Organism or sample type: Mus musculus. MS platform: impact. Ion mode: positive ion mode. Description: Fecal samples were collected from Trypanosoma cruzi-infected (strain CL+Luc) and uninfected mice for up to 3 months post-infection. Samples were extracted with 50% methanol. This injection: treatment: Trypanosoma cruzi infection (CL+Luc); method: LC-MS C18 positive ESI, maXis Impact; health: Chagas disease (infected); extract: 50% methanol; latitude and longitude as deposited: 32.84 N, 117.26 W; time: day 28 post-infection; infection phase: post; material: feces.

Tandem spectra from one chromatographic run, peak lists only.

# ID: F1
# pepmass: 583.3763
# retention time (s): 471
583.376 [100%]
563.334 [2%]
555.380 [1%]
554.869 [2%]
554.372 [6%]
547.360 [1%]
505.303 [2%]
487.321 [1%]
447.294 [2%]
447.252 [3%]
390.224 [1%]
389.247 [1%]
389.218 [2%]
371.245 [1%]
331.170 [2%]
313.203 [1%]
233.180 [1%]
175.135 [2%]
175.098 [1%]
151.077 [1%]
146.065 [1%]
131.074 [1%]
117.097 [3%]
115.082 [1%]
99.084 [1%]
89.065 [1%]

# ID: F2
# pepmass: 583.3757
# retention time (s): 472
583.376 [100%]
580.345 [1%]
564.350 [1%]
563.340 [1%]
554.882 [3%]
554.373 [7%]
506.292 [1%]
505.297 [2%]
447.258 [2%]
389.252 [2%]
389.213 [4%]
371.203 [1%]
331.172 [2%]
313.207 [2%]
313.164 [1%]
233.177 [2%]
192.069 [2%]
175.139 [3%]
174.055 [1%]
157.125 [1%]
146.064 [1%]
117.095 [3%]
117.058 [2%]
115.078 [1%]
108.091 [1%]
99.084 [1%]

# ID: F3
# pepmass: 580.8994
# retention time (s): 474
579.369 [17%]
564.346 [17%]
563.346 [16%]
555.379 [33%]
554.868 [28%]
554.378 [73%]
545.367 [24%]
505.299 [29%]
447.252 [35%]
390.221 [20%]
389.248 [25%]
389.217 [30%]
331.174 [18%]
302.158 [24%]
301.155 [100%]
186.127 [29%]
175.139 [24%]
174.057 [16%]
146.059 [16%]
131.073 [22%]
117.094 [78%]
117.060 [43%]

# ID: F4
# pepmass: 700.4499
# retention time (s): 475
700.450 [100%]
681.409 [2%]
671.951 [1%]
671.454 [2%]
665.445 [1%]
664.441 [1%]
624.363 [1%]
623.365 [2%]
565.320 [3%]
507.277 [1%]
449.236 [3%]
447.300 [2%]
393.309 [1%]
391.197 [2%]
390.267 [1%]
389.251 [2%]
333.153 [1%]
331.211 [1%]
314.203 [1%]
313.200 [2%]
255.161 [3%]
235.120 [2%]
233.177 [2%]
186.126 [3%]
177.114 [1%]
175.137 [6%]
157.110 [2%]
133.090 [2%]
131.075 [2%]
117.095 [5%]
115.077 [1%]
103.043 [1%]
99.084 [2%]

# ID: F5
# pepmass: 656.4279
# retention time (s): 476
656.425 [100%]
653.409 [1%]
651.399 [2%]
627.421 [2%]
621.402 [2%]
620.911 [2%]
620.416 [3%]
535.312 [1%]
487.326 [1%]
477.272 [1%]
447.291 [1%]
429.283 [1%]
389.256 [2%]
361.186 [2%]
331.212 [2%]
313.199 [2%]
279.171 [1%]
277.213 [1%]
233.178 [4%]
186.125 [2%]
175.136 [5%]
157.107 [1%]
131.074 [3%]
117.093 [5%]
108.089 [1%]
103.044 [3%]

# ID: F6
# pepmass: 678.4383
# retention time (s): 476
678.437 [100%]
676.434 [1%]
675.437 [1%]
649.939 [1%]
649.433 [2%]
642.430 [2%]
637.386 [3%]
579.339 [2%]
521.301 [2%]
487.328 [1%]
463.253 [3%]
447.295 [2%]
405.213 [2%]
389.256 [1%]
371.242 [1%]
347.172 [3%]
331.209 [1%]
313.206 [2%]
233.176 [2%]
186.131 [2%]
175.134 [5%]
163.101 [2%]
158.130 [1%]
157.125 [2%]
133.090 [2%]
131.064 [1%]
117.095 [7%]
115.080 [2%]
108.091 [1%]
103.082 [1%]
103.044 [1%]
101.102 [1%]

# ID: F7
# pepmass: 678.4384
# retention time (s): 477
678.437 [100%]
675.464 [1%]
675.423 [2%]
649.938 [2%]
649.432 [2%]
642.419 [1%]
637.375 [2%]
579.333 [2%]
563.373 [1%]
521.295 [2%]
487.318 [1%]
464.251 [1%]
463.255 [1%]
447.294 [1%]
406.216 [1%]
405.205 [2%]
389.251 [3%]
371.238 [1%]
347.170 [1%]
331.210 [1%]
313.200 [3%]
291.219 [1%]
255.166 [2%]
233.176 [2%]
186.126 [4%]
176.136 [1%]
175.136 [3%]
157.108 [2%]
133.090 [1%]
131.074 [1%]
117.095 [7%]
115.080 [1%]
103.044 [2%]
99.084 [3%]
87.049 [2%]
81.036 [1%]

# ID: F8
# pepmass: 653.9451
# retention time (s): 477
652.399 [31%]
651.398 [36%]
650.931 [28%]
650.447 [41%]
627.903 [19%]
627.426 [23%]
620.411 [23%]
593.346 [64%]
535.312 [19%]
477.270 [46%]
447.292 [36%]
429.279 [16%]
419.222 [46%]
389.253 [31%]
371.242 [16%]
361.189 [46%]
331.207 [30%]
303.142 [19%]
233.177 [81%]
215.145 [23%]
204.157 [16%]
186.127 [40%]
175.136 [100%]
157.125 [63%]
147.065 [27%]
131.076 [24%]
119.075 [16%]
117.095 [93%]
115.079 [38%]
108.092 [30%]
103.042 [43%]
99.085 [27%]
87.049 [27%]

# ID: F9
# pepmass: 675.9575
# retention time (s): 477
673.449 [27%]
672.954 [64%]
672.448 [95%]
671.942 [16%]
650.445 [19%]
649.932 [31%]
649.436 [37%]
642.426 [18%]
638.381 [20%]
637.371 [30%]
580.338 [15%]
579.335 [18%]
521.291 [20%]
521.263 [20%]
464.254 [28%]
463.254 [28%]
447.291 [27%]
405.210 [18%]
389.248 [19%]
347.170 [28%]
313.205 [19%]
233.175 [38%]
186.128 [25%]
175.137 [100%]
157.121 [47%]
133.089 [20%]
117.095 [97%]
115.079 [32%]
108.089 [29%]
103.042 [26%]
87.048 [53%]

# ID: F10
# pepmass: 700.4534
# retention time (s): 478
700.450 [100%]
698.409 [1%]
681.400 [2%]
671.947 [3%]
671.451 [4%]
664.925 [1%]
623.359 [3%]
566.322 [1%]
565.319 [3%]
507.282 [1%]
449.238 [3%]
447.293 [3%]
391.195 [3%]
389.245 [1%]
371.243 [1%]
363.199 [1%]
333.154 [2%]
323.217 [1%]
313.200 [2%]
293.212 [2%]
283.178 [1%]
255.160 [2%]
233.179 [3%]
186.127 [3%]
177.115 [2%]
175.137 [5%]
158.077 [3%]
157.105 [3%]
131.074 [2%]
118.097 [2%]
117.095 [8%]
115.082 [1%]
99.084 [2%]
89.064 [2%]
87.049 [2%]
81.033 [1%]

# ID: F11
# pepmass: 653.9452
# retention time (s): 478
652.391 [24%]
651.393 [42%]
650.931 [23%]
650.436 [49%]
627.922 [24%]
627.424 [46%]
620.913 [12%]
620.405 [12%]
594.346 [11%]
593.344 [38%]
535.311 [33%]
487.330 [21%]
477.266 [29%]
448.298 [14%]
447.293 [14%]
420.228 [11%]
419.226 [37%]
389.250 [38%]
371.245 [12%]
361.184 [27%]
331.214 [13%]
313.200 [23%]
255.159 [14%]
233.176 [50%]
205.107 [28%]
186.128 [14%]
175.136 [78%]
157.118 [30%]
147.073 [23%]
131.071 [13%]
117.095 [100%]
115.079 [28%]
103.042 [16%]
99.085 [29%]
89.063 [12%]
87.049 [13%]

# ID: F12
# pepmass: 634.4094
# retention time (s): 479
634.410 [100%]
632.458 [1%]
632.386 [1%]
631.386 [1%]
607.359 [2%]
605.910 [1%]
605.411 [2%]
599.410 [1%]
598.399 [2%]
549.320 [2%]
491.280 [2%]
447.295 [1%]
433.241 [2%]
389.253 [2%]
376.202 [1%]
375.203 [2%]
335.258 [2%]
331.215 [1%]
233.174 [2%]
186.127 [1%]
175.134 [2%]
161.085 [1%]
157.110 [1%]
137.112 [1%]
118.099 [1%]
117.094 [7%]
115.079 [1%]
108.089 [1%]
103.043 [2%]
99.085 [2%]
97.070 [1%]
87.050 [1%]

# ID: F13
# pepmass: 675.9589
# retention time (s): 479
674.437 [12%]
673.453 [20%]
672.948 [71%]
672.449 [100%]
672.379 [8%]
671.951 [17%]
649.920 [9%]
649.426 [15%]
637.390 [10%]
579.332 [10%]
521.296 [16%]
405.214 [15%]
389.251 [10%]
371.245 [10%]
347.172 [14%]
331.213 [14%]
313.203 [11%]
233.177 [7%]
175.137 [22%]
157.117 [18%]
131.073 [8%]
117.095 [70%]
115.081 [9%]
103.043 [13%]
99.084 [19%]

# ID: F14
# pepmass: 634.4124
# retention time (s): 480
634.410 [100%]
631.456 [1%]
631.392 [1%]
621.417 [1%]
608.369 [1%]
607.370 [3%]
606.415 [1%]
605.916 [2%]
605.406 [3%]
550.328 [1%]
549.325 [2%]
491.286 [3%]
487.316 [1%]
447.290 [1%]
433.240 [3%]
429.286 [1%]
389.251 [2%]
375.200 [3%]
371.244 [1%]
331.209 [1%]
313.200 [2%]
255.161 [1%]
233.177 [1%]
186.130 [1%]
175.137 [3%]
161.086 [1%]
157.125 [2%]
157.105 [1%]
118.102 [1%]
117.094 [5%]
115.079 [2%]
103.042 [3%]
101.102 [1%]
99.085 [2%]
87.048 [1%]
81.036 [1%]

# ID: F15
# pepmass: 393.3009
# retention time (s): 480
376.329 [2%]
375.330 [4%]
362.278 [6%]
361.276 [21%]
334.279 [2%]
333.281 [5%]
235.169 [2%]
165.094 [3%]
163.078 [4%]
161.094 [2%]
151.080 [2%]
149.062 [4%]
137.064 [8%]
124.051 [11%]
123.048 [100%]
111.049 [2%]
95.087 [3%]
95.052 [2%]
83.090 [2%]

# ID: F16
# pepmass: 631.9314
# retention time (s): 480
630.384 [19%]
629.435 [22%]
629.400 [22%]
628.427 [45%]
608.371 [14%]
607.372 [31%]
605.904 [24%]
605.413 [50%]
550.332 [14%]
549.325 [21%]
491.283 [56%]
447.286 [15%]
433.239 [40%]
389.253 [22%]
375.204 [37%]
357.190 [14%]
331.205 [15%]
317.154 [15%]
314.205 [16%]
313.201 [18%]
255.159 [18%]
244.170 [21%]
234.182 [15%]
233.182 [27%]
186.125 [21%]
175.137 [70%]
157.123 [22%]
157.111 [16%]
133.088 [22%]
117.095 [100%]
108.090 [15%]
103.043 [48%]

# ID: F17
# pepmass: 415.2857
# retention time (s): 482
413.381 [5%]
413.328 [11%]
413.294 [8%]
300.879 [3%]
217.159 [4%]
215.180 [3%]
209.156 [3%]
205.125 [21%]
203.147 [3%]
203.108 [4%]
191.109 [29%]
190.132 [6%]
189.131 [50%]
175.114 [7%]
174.110 [3%]
165.094 [6%]
163.116 [5%]
163.084 [3%]
159.121 [5%]
159.087 [3%]
152.081 [10%]
151.079 [92%]
150.104 [10%]
149.136 [3%]
149.099 [100%]
147.121 [4%]
135.120 [3%]
135.087 [3%]
121.105 [5%]
119.089 [3%]
105.074 [3%]
99.083 [3%]

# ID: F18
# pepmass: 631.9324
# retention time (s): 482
629.420 [25%]
628.925 [51%]
628.421 [100%]
607.372 [23%]
605.404 [15%]
563.395 [9%]
549.325 [30%]
491.281 [18%]
447.293 [22%]
433.238 [24%]
375.204 [27%]
313.200 [12%]
255.160 [9%]
233.177 [27%]
186.128 [16%]
175.138 [38%]
161.084 [15%]
159.142 [10%]
157.126 [9%]
157.105 [10%]
133.090 [12%]
117.095 [39%]
103.045 [18%]
99.086 [16%]
87.052 [14%]

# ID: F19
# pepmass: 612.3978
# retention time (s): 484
612.398 [100%]
584.393 [1%]
583.897 [4%]
583.395 [4%]
576.380 [1%]
564.342 [1%]
563.346 [2%]
561.340 [1%]
505.305 [1%]
448.255 [2%]
447.297 [2%]
447.248 [3%]
445.280 [1%]
389.250 [2%]
389.216 [3%]
313.199 [3%]
313.168 [1%]
233.179 [2%]
175.134 [3%]
157.127 [2%]
131.074 [1%]
117.094 [3%]
117.059 [2%]
99.085 [2%]
87.047 [1%]

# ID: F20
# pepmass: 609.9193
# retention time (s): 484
607.430 [36%]
606.916 [32%]
606.414 [64%]
584.397 [36%]
583.896 [85%]
583.394 [100%]
564.357 [20%]
563.334 [43%]
505.334 [21%]
505.294 [32%]
487.328 [32%]
448.265 [26%]
447.257 [34%]
429.247 [28%]
389.254 [59%]
389.214 [43%]
331.177 [22%]
313.199 [47%]
291.193 [23%]
255.162 [31%]
233.177 [29%]
233.142 [24%]
186.127 [43%]
184.079 [21%]
175.138 [75%]
175.100 [35%]
165.090 [20%]
157.128 [57%]
157.103 [28%]
117.094 [89%]
117.059 [28%]
115.081 [20%]
108.090 [39%]
99.084 [30%]

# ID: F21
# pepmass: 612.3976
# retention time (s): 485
612.397 [100%]
609.396 [1%]
609.358 [1%]
584.902 [1%]
584.403 [1%]
583.892 [2%]
583.398 [4%]
576.384 [1%]
564.367 [1%]
563.346 [2%]
545.374 [1%]
505.301 [3%]
503.277 [1%]
448.267 [1%]
447.258 [3%]
389.252 [2%]
389.215 [3%]
351.185 [1%]
335.177 [1%]
331.210 [2%]
331.172 [2%]
313.189 [2%]
233.175 [2%]
215.146 [1%]
186.122 [1%]
184.078 [1%]
175.136 [4%]
175.103 [1%]
157.126 [1%]
157.108 [1%]
117.096 [4%]
117.059 [3%]
87.048 [1%]

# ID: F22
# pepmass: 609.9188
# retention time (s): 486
608.408 [28%]
607.394 [47%]
606.905 [33%]
606.414 [78%]
603.393 [29%]
589.401 [28%]
584.388 [30%]
583.901 [74%]
583.393 [100%]
563.337 [43%]
545.353 [32%]
506.309 [25%]
505.301 [89%]
487.338 [27%]
448.259 [26%]
447.259 [69%]
429.284 [26%]
389.226 [31%]
331.213 [31%]
326.218 [53%]
325.213 [45%]
313.202 [31%]
233.175 [57%]
186.127 [28%]
175.136 [84%]
157.108 [47%]
131.077 [24%]
117.095 [72%]
117.059 [70%]
99.087 [35%]

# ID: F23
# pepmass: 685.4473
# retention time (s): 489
685.445 [100%]
683.430 [1%]
656.942 [1%]
656.441 [2%]
651.394 [3%]
594.356 [1%]
593.350 [3%]
535.311 [2%]
477.266 [2%]
447.295 [3%]
419.223 [3%]
389.256 [2%]
371.244 [1%]
361.186 [3%]
331.208 [2%]
313.198 [1%]
303.144 [1%]
255.161 [1%]
233.176 [3%]
205.110 [1%]
186.129 [2%]
175.135 [5%]
157.106 [1%]
147.067 [1%]
131.074 [1%]
117.095 [7%]
115.078 [1%]
108.088 [1%]
103.043 [2%]
101.101 [1%]
99.084 [1%]
87.049 [1%]

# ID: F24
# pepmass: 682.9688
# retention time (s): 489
680.520 [29%]
680.459 [18%]
679.458 [50%]
656.947 [15%]
656.444 [25%]
652.393 [14%]
651.390 [28%]
593.345 [26%]
563.374 [18%]
535.302 [29%]
505.331 [17%]
477.271 [33%]
447.290 [25%]
419.227 [38%]
389.248 [29%]
361.187 [34%]
331.210 [25%]
291.217 [18%]
233.177 [35%]
215.147 [15%]
205.109 [29%]
201.111 [16%]
176.141 [15%]
175.136 [84%]
172.094 [19%]
157.123 [49%]
157.109 [29%]
147.070 [35%]
131.073 [14%]
118.099 [21%]
117.095 [100%]
115.077 [14%]
108.092 [26%]
103.043 [25%]
99.085 [16%]
87.051 [23%]

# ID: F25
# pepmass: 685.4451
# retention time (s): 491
685.444 [100%]
683.472 [1%]
656.942 [1%]
656.445 [1%]
652.400 [1%]
651.393 [3%]
594.362 [1%]
593.350 [4%]
563.376 [1%]
536.307 [1%]
535.310 [2%]
505.333 [1%]
477.267 [2%]
447.291 [2%]
419.231 [2%]
389.251 [3%]
371.245 [1%]
361.183 [2%]
331.209 [2%]
313.199 [2%]
233.177 [3%]
215.147 [1%]
205.111 [1%]
201.115 [1%]
186.127 [2%]
175.135 [3%]
157.125 [2%]
157.105 [2%]
147.068 [1%]
137.110 [1%]
117.095 [6%]
115.079 [1%]
103.042 [2%]
99.085 [2%]
87.050 [1%]
81.036 [1%]

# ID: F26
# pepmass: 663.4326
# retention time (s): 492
663.430 [100%]
661.459 [2%]
660.435 [1%]
635.428 [1%]
634.428 [3%]
608.363 [1%]
607.364 [3%]
603.414 [1%]
549.327 [3%]
545.368 [1%]
505.334 [1%]
491.285 [2%]
447.297 [2%]
434.245 [1%]
433.241 [3%]
389.252 [2%]
375.199 [3%]
371.249 [1%]
331.209 [1%]
313.198 [2%]
277.168 [1%]
255.155 [1%]
234.181 [1%]
233.178 [2%]
186.127 [2%]
175.136 [4%]
161.084 [2%]
157.125 [2%]
157.107 [1%]
133.088 [1%]
117.095 [5%]
108.091 [1%]
103.044 [2%]
99.084 [1%]
87.049 [1%]

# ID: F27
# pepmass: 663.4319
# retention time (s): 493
663.432 [100%]
661.471 [2%]
660.443 [1%]
635.428 [1%]
634.930 [1%]
634.430 [3%]
621.418 [1%]
608.363 [1%]
607.369 [2%]
549.324 [3%]
505.339 [1%]
491.280 [3%]
463.283 [1%]
447.294 [2%]
434.238 [1%]
433.243 [2%]
429.282 [1%]
390.257 [1%]
389.251 [3%]
387.238 [1%]
375.204 [2%]
317.154 [1%]
313.203 [2%]
233.176 [2%]
215.145 [1%]
186.125 [2%]
175.137 [3%]
161.082 [1%]
157.125 [2%]
157.108 [1%]
117.096 [4%]
103.043 [3%]
99.083 [1%]
87.049 [1%]
81.036 [1%]

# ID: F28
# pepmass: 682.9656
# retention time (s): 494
680.515 [6%]
680.462 [18%]
679.958 [50%]
679.891 [8%]
679.462 [100%]
679.285 [6%]
678.955 [18%]
656.935 [7%]
656.440 [9%]
651.394 [10%]
625.403 [6%]
535.306 [6%]
477.273 [6%]
447.293 [9%]
419.225 [12%]
389.251 [7%]
361.189 [8%]
313.196 [8%]
291.214 [6%]
186.126 [7%]
175.135 [23%]
157.124 [11%]
157.107 [8%]
133.085 [7%]
131.076 [8%]
117.095 [41%]
115.080 [16%]
108.091 [9%]
103.043 [10%]
99.084 [8%]
87.048 [7%]

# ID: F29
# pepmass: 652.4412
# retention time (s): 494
650.435 [4%]
649.925 [3%]
649.421 [8%]
648.922 [3%]
619.911 [3%]
619.398 [3%]
608.377 [3%]
607.990 [3%]
607.362 [7%]
594.395 [3%]
550.336 [3%]
549.327 [7%]
547.311 [3%]
491.287 [6%]
487.317 [3%]
477.303 [3%]
447.299 [3%]
433.241 [5%]
419.263 [3%]
389.262 [3%]
375.200 [4%]
339.284 [4%]
338.278 [21%]
337.273 [100%]
233.176 [5%]
186.138 [3%]
175.135 [12%]
161.081 [4%]
157.124 [4%]
157.106 [5%]
117.096 [12%]
115.077 [4%]
108.092 [3%]
103.044 [7%]
99.085 [5%]
87.050 [5%]

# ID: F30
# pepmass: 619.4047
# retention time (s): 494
619.408 [100%]
617.423 [6%]
616.384 [6%]
584.400 [6%]
583.896 [24%]
583.398 [28%]
563.378 [4%]
540.007 [3%]
505.334 [4%]
461.276 [6%]
389.252 [5%]
353.241 [3%]
338.243 [10%]
337.237 [56%]
307.224 [6%]
297.255 [4%]
279.234 [13%]
261.224 [3%]
233.177 [3%]
217.200 [4%]
157.123 [3%]
137.100 [4%]
131.073 [7%]
117.096 [8%]
103.081 [7%]
81.036 [4%]
